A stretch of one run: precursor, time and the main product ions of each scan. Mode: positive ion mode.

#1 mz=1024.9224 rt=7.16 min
264.2699 <11>; 516.4989 <4>; 534.5232 <100>; 552.5355 <52>; 752.5596 <7>; 788.6046 <9>; 788.6381 <13>; 789.6307 <5>; 810.5775 <4>; 838.6208 <4>; 838.6490 <5>; 1024.9111 <11>

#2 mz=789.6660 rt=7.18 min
86.0983 <4>; 124.9998 <10>; 184.0719 <100>; 184.9613 <5>; 185.0744 <42>; 524.3688 <4>; 525.3727 <5>; 787.0887 <21>

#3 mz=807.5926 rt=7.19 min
184.0740 <1>; 391.2796 <1>; 415.3151 <1>; 417.3161 <1>; 418.3362 <2>; 504.3352 <2>; 506.3666 <3>; 579.5346 <32>; 605.5484 <1>; 624.5662 <4>; 627.5886 <1>; 638.5450 <1>; 655.5559 <2>; 665.4351 <1>; 666.5511 <1>; 666.5851 <3>; 720.5507 <24>; 748.5557 <8>; 788.6210 <1>; 789.6263 <2>; 807.5956 <100>

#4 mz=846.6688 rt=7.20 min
184.0734 <10>; 705.5789 <3>; 788.6146 <100>; 846.6620 <24>

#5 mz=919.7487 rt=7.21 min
184.0735 <11>; 734.6151 <4>; 788.6162 <100>; 919.7470 <90>

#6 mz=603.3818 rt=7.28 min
57.0751 <46>; 88.1107 <100>; 88.1195 <71>; 102.0590 <18>; 111.1167 <9>; 169.0982 <68>; 264.2655 <14>; 270.2240 <58>; 279.1194 <29>; 330.2661 <32>; 387.2768 <52>; 387.2926 <52>; 432.3813 <55>; 586.2935 <64>; 586.3123 <21>; 603.3752 <43>

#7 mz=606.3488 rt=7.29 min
57.0736 <5>; 159.0804 <7>; 193.0406 <5>; 205.0401 <5>; 213.1634 <7>; 214.1672 <6>; 215.1426 <16>; 216.1465 <13>; 223.0519 <37>; 224.0554 <20>; 225.0674 <5>; 241.0620 <11>; 242.0651 <6>; 243.1738 <7>; 244.1780 <8>; 271.2061 <32>; 272.2094 <44>; 279.1147 <100>; 280.1178 <88>; 297.1256 <17>; 298.1276 <15>; 305.0326 <4>; 335.1778 <69>; 336.1812 <90>; 343.0866 <13>; 344.0900 <11>; 361.0978 <7>; 362.0999 <6>; 400.1538 <5>; 418.1620 <5>; 438.1317 <7>; 493.1909 <6>; 494.1940 <22>; 549.2515 <5>; 550.2567 <34>; 604.3817 <7>

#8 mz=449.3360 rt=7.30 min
59.0629 <76>; 449.3377 <100>

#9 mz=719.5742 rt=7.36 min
184.0733 <5>; 185.0799 <2>; 341.2960 <4>; 380.2794 <2>; 577.5063 <3>; 577.5526 <3>; 578.5513 <51>; 578.6094 <2>; 588.5333 <6>; 604.5377 <17>; 661.6506 <5>; 661.6879 <2>; 702.4977 <2>; 719.5718 <100>

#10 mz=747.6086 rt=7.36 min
184.0735 <18>; 185.0764 <4>; 605.5513 <12>; 606.5530 <100>

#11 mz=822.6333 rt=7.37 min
184.0734 <12>; 681.5812 <47>; 822.6264 <100>

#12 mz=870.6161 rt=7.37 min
685.6137 <67>; 687.5786 <3>; 810.5292 <12>; 811.5582 <5>; 812.6152 <4>; 812.6840 <2>; 870.6288 <100>

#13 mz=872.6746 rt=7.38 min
184.0742 <11>; 219.1734 <7>; 687.6208 <7>; 731.6033 <3>; 814.6298 <100>

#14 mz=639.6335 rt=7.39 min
74.0994 <14>; 252.2688 <4>; 264.2668 <19>; 282.2732 <4>; 284.2880 <2>; 510.1825 <2>; 530.5388 <7>; 548.5385 <53>; 566.2412 <3>; 566.5494 <22>; 622.2935 <4>; 622.3110 <7>; 622.3337 <2>; 639.6356 <100>

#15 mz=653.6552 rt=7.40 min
88.1137 <31>; 252.2691 <1>; 264.2671 <7>; 282.2788 <1>; 530.5265 <2>; 548.5397 <24>; 566.5483 <12>; 653.6531 <100>

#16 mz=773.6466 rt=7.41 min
184.0734 <54>; 185.0761 <8>; 631.5640 <7>; 632.5697 <100>

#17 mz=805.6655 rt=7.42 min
184.0723 <9>; 307.3004 <4>; 359.2563 <4>; 360.2622 <3>; 392.2918 <49>; 393.2954 <40>; 413.3044 <76>; 414.3084 <100>; 446.3361 <3>; 536.3105 <6>; 537.3168 <11>; 663.5680 <4>; 664.5712 <66>; 747.6085 <43>; 787.5810 <7>

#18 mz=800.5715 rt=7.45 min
184.0729 <100>; 185.0758 <16>; 657.5850 <9>; 658.5818 <13>; 659.5861 <93>; 757.5112 <23>; 765.6434 <6>; 782.6555 <5>; 783.6456 <5>

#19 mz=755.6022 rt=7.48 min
363.2893 <72>; 364.2930 <100>; 365.2667 <28>; 391.3210 <71>; 392.2975 <44>; 392.3232 <90>; 393.2989 <35>; 487.3015 <7>; 515.3326 <4>; 613.5603 <4>; 614.5590 <80>; 737.5627 <11>

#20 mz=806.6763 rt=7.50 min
143.1545 <7>; 184.0731 <12>; 390.2780 <14>; 391.3188 <4>; 417.3365 <34>; 540.3436 <3>; 663.4548 <5>; 665.5861 <70>; 748.6210 <100>

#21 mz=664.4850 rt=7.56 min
383.1403 <3>; 384.1432 <3>; 439.2016 <8>; 440.2071 <13>; 495.2649 <25>; 496.2689 <58>; 551.3262 <17>; 552.3313 <73>; 607.3878 <13>; 608.3929 <100>

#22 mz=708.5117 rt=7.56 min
439.2037 <2>; 495.2681 <8>; 551.3282 <11>; 565.5558 <2>; 566.5562 <5>; 567.5624 <34>; 607.3910 <19>; 663.4515 <40>; 708.5115 <100>

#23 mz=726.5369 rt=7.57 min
666.4570 <3>; 683.5007 <13>; 685.4305 <76>; 726.5344 <100>

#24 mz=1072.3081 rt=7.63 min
221.0833 <1>; 266.9999 <1>; 281.0502 <4>; 295.0997 <1>; 297.0856 <1>; 341.0204 <3>; 355.0684 <12>; 371.1018 <13>; 415.0384 <1>; 429.0889 <8>; 445.1191 <8>; 503.1062 <2>; 519.1389 <2>; 577.1216 <1>; 815.2266 <1>; 1021.2195 <1>; 1037.2649 <10>; 1068.8278 <1>; 1072.3038 <100>

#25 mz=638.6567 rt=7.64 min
59.0641 <23>; 74.0994 <24>; 135.1178 <3>; 281.2893 <4>; 282.2708 <4>; 282.2785 <13>; 299.3019 <8>; 309.3199 <4>; 310.3030 <6>; 313.2772 <4>; 314.2773 <11>; 315.2795 <7>; 327.3380 <9>; 337.2712 <8>; 338.2774 <9>; 339.2875 <20>; 340.2921 <15>; 341.2943 <12>; 363.2932 <3>; 364.2864 <8>; 365.3013 <3>; 509.1880 <3>; 561.4283 <5>; 565.5660 <100>; 603.5270 <73>; 620.5734 <8>; 620.6118 <6>; 620.6399 <5>; 621.2849 <3>; 621.3162 <12>; 621.5340 <31>

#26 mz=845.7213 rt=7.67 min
184.0729 <17>; 660.6002 <8>; 787.6685 <100>

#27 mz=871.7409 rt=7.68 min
184.0728 <17>; 686.6135 <4>; 813.6849 <100>; 871.7360 <23>

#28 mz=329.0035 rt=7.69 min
59.0639 <20>; 88.1108 <3>; 88.1149 <7>; 93.0709 <3>; 98.9860 <64>; 174.9913 <27>; 176.9939 <15>; 181.0491 <4>; 195.1403 <5>; 227.0858 <12>; 250.9975 <17>; 251.0157 <8>; 252.9961 <50>; 269.1852 <5>; 276.2010 <22>; 294.2130 <23>; 312.2275 <12>; 312.3192 <3>; 329.0029 <100>

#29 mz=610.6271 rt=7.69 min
59.0633 <3>; 281.2956 <8>; 282.2776 <11>; 299.3026 <10>; 309.3264 <7>; 310.3115 <14>; 311.2574 <18>; 313.2728 <16>; 327.3371 <5>; 337.2723 <9>; 339.2883 <31>; 565.5649 <100>; 575.5023 <75>; 593.5066 <9>

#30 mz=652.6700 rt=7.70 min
59.0646 <2>; 88.1141 <12>; 282.2773 <1>; 310.3089 <1>; 327.3423 <1>; 537.5049 <1>; 565.5655 <11>; 650.5909 <1>; 652.6675 <100>

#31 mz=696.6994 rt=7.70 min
59.0638 <3>; 132.1108 <3>; 132.1385 <79>; 311.2920 <5>; 579.5314 <3>; 581.5359 <42>; 661.6008 <3>; 679.4343 <4>; 679.5107 <6>; 694.4481 <2>; 696.6921 <100>

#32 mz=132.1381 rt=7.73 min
58.0685 <12>; 72.0817 <3>; 86.0984 <86>; 90.0938 <4>; 100.1135 <4>; 114.1296 <6>; 115.1345 <5>; 132.1400 <100>

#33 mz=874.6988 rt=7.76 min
184.0730 <13>; 689.6407 <5>; 815.5895 <4>; 816.6478 <100>

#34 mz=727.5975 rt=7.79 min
59.0644 <12>; 295.2089 <1>; 363.2858 <1>; 586.5219 <2>; 607.4203 <1>; 667.4801 <24>; 686.4391 <11>; 727.5917 <100>

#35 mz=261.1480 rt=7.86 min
54.9894 <12>; 67.0552 <3>; 88.1173 <10>; 98.9769 <100>; 99.9789 <38>; 124.1134 <7>; 140.0019 <20>; 141.0039 <28>; 141.0432 <14>; 158.9950 <18>; 158.9998 <10>; 159.0363 <24>; 159.9972 <10>; 160.0362 <19>; 200.0625 <6>; 201.0285 <32>; 201.0649 <8>; 208.1777 <4>; 226.1180 <9>; 244.1625 <15>

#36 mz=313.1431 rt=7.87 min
57.0712 <5>; 59.0644 <6>; 71.0868 <4>; 85.1024 <5>; 91.0556 <89>; 149.0227 <100>; 205.0846 <31>; 239.0683 <6>; 253.1434 <6>; 253.2085 <3>; 257.2491 <4>; 278.2143 <4>; 295.2433 <9>; 296.1797 <4>; 296.2208 <5>; 296.2303 <4>; 313.1472 <64>

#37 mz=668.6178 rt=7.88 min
74.0983 <17>; 100.1129 <11>; 266.2831 <5>; 385.2729 <100>; 577.5750 <13>; 595.5723 <8>; 608.4638 <5>; 650.6577 <6>; 651.5406 <7>

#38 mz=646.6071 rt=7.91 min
264.2779 <2>; 266.2849 <2>; 269.2412 <4>; 282.2778 <4>; 283.2608 <10>; 297.2763 <3>; 311.2964 <6>; 312.2390 <2>; 362.2684 <3>; 387.2877 <3>; 610.5795 <2>; 617.5443 <2>; 628.6029 <42>; 629.5513 <8>; 644.5366 <1>; 646.6077 <100>

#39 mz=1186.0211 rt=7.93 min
590.5226 <4>; 591.4965 <31>; 616.5611 <10>; 617.5097 <100>; 1186.0254 <52>

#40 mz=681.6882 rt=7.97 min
59.0641 <8>; 88.1130 <30>; 495.2578 <4>; 496.2606 <5>; 551.3294 <4>; 552.3220 <13>; 576.5701 <17>; 594.5861 <4>; 608.3903 <23>; 664.4525 <94>; 681.6782 <100>

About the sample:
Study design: Glioblastoma stem-like cells (GSC 8-11) were transduced with lentiviral shRNA against ACADM (two hairpins) or a scrambled control to see how lipid levels change when ACADM is knocked down. Each sample was split into four replicates for lipidomics.
Sample: run type: pooled QC
Title: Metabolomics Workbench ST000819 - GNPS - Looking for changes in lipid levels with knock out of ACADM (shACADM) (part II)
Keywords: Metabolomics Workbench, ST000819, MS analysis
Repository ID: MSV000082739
